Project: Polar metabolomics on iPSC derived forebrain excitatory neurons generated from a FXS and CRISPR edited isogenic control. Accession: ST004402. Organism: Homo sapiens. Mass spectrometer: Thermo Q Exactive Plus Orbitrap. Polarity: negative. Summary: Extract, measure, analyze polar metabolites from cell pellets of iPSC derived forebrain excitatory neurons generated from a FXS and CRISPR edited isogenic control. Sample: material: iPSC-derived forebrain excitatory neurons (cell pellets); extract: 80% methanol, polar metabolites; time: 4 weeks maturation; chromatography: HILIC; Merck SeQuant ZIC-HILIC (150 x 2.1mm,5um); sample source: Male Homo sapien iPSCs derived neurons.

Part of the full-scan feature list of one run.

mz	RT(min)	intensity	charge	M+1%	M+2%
253.217	2.00	2.6e5	1	21	-
355.168	2.00	2.0e5	1	33	-
221.154	2.00	1.6e5	-	-	-
255.244	2.00	1.0e5	-	-	-
241.144	2.00	9.9e4	-	-	-
275.165	2.00	8.7e4	-	-	-
300.263	2.00	6.1e4	-	-	-
325.238	2.00	6.0e4	-	-	-
297.207	2.00	5.3e4	-	-	-
390.240	2.00	5.0e4	-	-	-
381.265	2.00	5.0e4	-	-	-
353.233	2.00	4.8e4	-	-	-
646.615	2.00	4.6e4	-	-	-
337.331	2.00	4.3e4	-	-	-
395.280	2.00	4.1e4	-	-	-
249.186	2.02	2.2e5	-	-	-
263.142	2.02	2.1e5	-	-	-
385.179	2.02	2.0e5	1	32	-
255.197	2.02	1.8e5	-	-	-
195.138	2.02	1.3e5	-	-	-
239.129	2.02	1.3e5	-	-	-
790.524	2.02	1.1e5	-	-	-
250.158	2.02	8.3e4	-	-	-
285.134	2.02	8.1e4	-	-	-
291.160	2.02	7.7e4	-	-	-
309.207	2.02	6.9e4	-	-	-
341.234	2.02	6.6e4	-	-	-
383.244	2.02	6.2e4	-	-	-
229.181	2.02	6.1e4	-	-	-
497.167	2.02	6.0e4	-	-	-
299.202	2.02	5.3e4	-	-	-
253.181	2.02	5.3e4	-	-	-
247.170	2.02	4.7e4	-	-	-
311.187	2.02	4.7e4	-	-	-
397.225	2.02	4.3e4	-	-	-
245.139	2.02	4.0e4	-	-	-
283.155	2.03	1.4e5	-	-	-
645.451	2.03	1.3e5	1	41	-
647.466	2.03	9.5e4	1	43	-
611.349	2.03	6.8e4	-	-	-
298.247	2.03	6.6e4	-	-	-
556.304	2.03	5.5e4	-	-	-
239.068	2.03	5.3e4	-	-	-
263.165	2.03	4.9e4	-	-	-
267.197	2.03	4.6e4	-	-	-
619.435	2.03	4.2e4	-	-	-
299.223	2.03	4.1e4	-	-	-
369.265	2.03	3.9e4	-	-	-
441.286	2.03	3.5e4	-	-	-
327.254	2.03	3.5e4	-	-	-
197.154	2.05	2.1e5	-	-	-
265.157	2.05	1.6e5	-	-	-
241.181	2.05	1.3e5	-	-	-
225.186	2.05	1.3e5	-	-	-
313.239	2.05	1.0e5	-	-	-
115.039	2.05	1.0e5	-	-	-
311.150	2.05	7.8e4	-	-	-
341.197	2.05	6.6e4	-	-	-
355.213	2.05	6.1e4	-	-	-
385.260	2.05	5.5e4	-	-	-
283.192	2.05	1.2e5	-	-	-
239.165	2.05	8.8e4	-	-	-
327.218	2.05	7.7e4	-	-	-
325.202	2.05	7.0e4	-	-	-
339.182	2.05	6.6e4	-	-	-
554.325	2.05	5.9e4	-	-	-
281.176	2.05	5.7e4	-	-	-
339.217	2.05	5.1e4	-	-	-
323.188	2.05	4.8e4	-	-	-
383.208	2.05	4.4e4	-	-	-
355.177	2.05	3.2e4	-	-	-
115.014	2.07	1.6e5	-	-	-
78.957	2.07	1.6e5	-	-	-
309.171	2.07	1.5e5	-	-	-
207.139	2.07	1.4e5	-	-	-
385.166	2.07	1.3e5	-	-	-
183.138	2.07	1.2e5	-	-	-
233.154	2.07	1.1e5	-	-	-
257.212	2.07	1.1e5	-	-	-
123.030	2.07	1.1e5	-	-	-
153.030	2.07	1.1e5	-	-	-
93.044	2.07	1.0e5	-	-	-
218.068	2.07	9.4e4	-	-	-
295.155	2.07	9.0e4	-	-	-
146.046	2.07	8.8e4	-	-	-
224.057	2.07	7.8e4	-	-	-
149.035	2.07	7.8e4	-	-	-
149.082	2.07	7.8e4	-	-	-
281.140	2.07	6.8e4	-	-	-
343.249	2.07	5.9e4	-	-	-
367.065	2.07	5.7e4	-	-	-
267.233	2.07	5.2e4	-	-	-
337.166	2.07	5.0e4	-	-	-
265.108	2.07	2.6e5	-	-	-
401.160	2.07	1.3e5	-	-	-
401.088	2.07	1.1e5	-	-	-
255.124	2.07	8.9e4	-	-	-
331.265	2.07	5.5e4	-	-	-
411.239	2.07	3.6e4	-	-	-
763.562	2.09	2.4e5	-	-	-
211.133	2.09	1.8e5	-	-	-
526.294	2.09	1.8e5	1	41	-
253.123	2.09	1.5e5	-	-	-
251.129	2.09	1.2e5	-	-	-
267.160	2.09	1.1e5	-	-	-
234.064	2.09	1.1e5	-	-	-
285.207	2.09	1.0e5	-	-	-
616.472	2.09	9.9e4	-	-	-
215.165	2.09	9.5e4	-	-	-
362.172	2.09	7.9e4	-	-	-
84.019	2.09	7.1e4	-	-	-
100.003	2.09	6.9e4	-	-	-
137.071	2.09	6.5e4	-	-	-
143.070	2.09	6.5e4	-	-	-
305.249	2.09	6.0e4	-	-	-
270.112	2.09	5.9e4	-	-	-
419.258	2.09	5.3e4	-	-	-
297.171	2.09	5.2e4	-	-	-
223.134	2.10	1.5e5	-	-	-
502.295	2.10	1.5e5	-	-	-
467.795	2.10	1.2e5	-	-	-
472.140	2.10	7.7e4	-	-	-
679.217	2.10	5.7e4	-	-	-
329.234	2.10	4.7e4	-	-	-
117.033	2.12	2.3e5	-	-	-
161.060	2.12	2.0e5	-	-	-
420.068	2.12	1.5e5	-	-	-
104.143	2.12	1.5e5	-	-	-
236.141	2.12	1.3e5	-	-	-
848.602	2.12	1.2e5	-	-	-
97.003	2.12	9.7e4	-	-	-
72.992	2.12	9.5e4	-	-	-
235.134	2.12	9.0e4	-	-	-
87.041	2.12	8.7e4	-	-	-
255.160	2.12	8.0e4	-	-	-
257.139	2.12	7.5e4	-	-	-
108.044	2.12	7.5e4	-	-	-
553.114	2.12	6.6e4	-	-	-
325.166	2.12	6.4e4	-	-	-
418.160	2.12	6.3e4	-	-	-
267.124	2.12	5.9e4	-	-	-
341.161	2.12	5.7e4	-	-	-
243.196	2.12	5.2e4	-	-	-
468.454	2.12	2.2e5	1	20	-
499.110	2.12	1.7e5	-	-	-
490.111	2.12	1.0e5	-	-	-
227.165	2.12	8.1e4	-	-	-
484.124	2.12	7.5e4	-	-	-
339.145	2.12	4.4e4	-	-	-
78.958	2.14	2.6e5	-	-	-
467.811	2.14	1.3e5	-	-	-
219.102	2.14	1.2e5	-	-	-
236.078	2.14	8.1e4	-	-	-
569.057	2.14	6.6e4	-	-	-
238.153	2.14	5.8e4	-	-	-
271.155	2.14	5.4e4	-	-	-
343.212	2.14	4.5e4	-	-	-
221.118	2.14	4.2e4	-	-	-
291.200	2.14	3.9e4	-	-	-
480.308	2.14	5.0e4	-	-	-
233.561	2.16	1.8e5	-	-	-
165.091	2.16	1.1e5	-	-	-
146.024	2.16	8.1e4	-	-	-
326.188	2.16	6.8e4	-	-	-
188.111	2.16	6.8e4	-	-	-
365.140	2.16	6.7e4	-	-	-
215.129	2.16	5.2e4	-	-	-
315.254	2.16	4.4e4	-	-	-
552.113	2.17	2.0e5	-	-	-
478.294	2.17	1.6e5	-	-	-
225.149	2.17	1.3e5	-	-	-
468.019	2.17	1.0e5	-	-	-
299.186	2.17	5.3e4	-	-	-
301.166	2.17	4.8e4	-	-	-
359.190	2.17	4.3e4	-	-	-
417.156	2.19	1.6e5	-	-	-
273.134	2.19	1.2e5	-	-	-
237.113	2.19	1.1e5	-	-	-
101.023	2.19	8.4e4	-	-	-
122.024	2.19	7.8e4	-	-	-
169.086	2.19	7.5e4	-	-	-
281.116	2.19	7.5e4	-	-	-
163.112	2.19	7.4e4	-	-	-
768.555	2.19	7.1e4	-	-	-
225.113	2.19	7.1e4	-	-	-
235.073	2.19	5.6e4	-	-	-
238.092	2.19	4.6e4	-	-	-
247.073	2.19	4.0e4	-	-	-
281.103	2.19	3.9e4	-	-	-
421.073	2.19	3.4e4	-	-	-
177.091	2.21	2.1e5	-	-	-
213.149	2.21	2.0e5	-	-	-
227.092	2.21	2.0e5	-	-	-
568.055	2.21	1.7e5	-	-	-
155.107	2.21	1.3e5	-	-	-
221.094	2.21	1.3e5	-	-	-
716.524	2.21	1.0e5	-	-	-
450.264	2.21	8.5e4	-	-	-
167.107	2.21	7.6e4	-	-	-
580.327	2.21	7.2e4	-	-	-
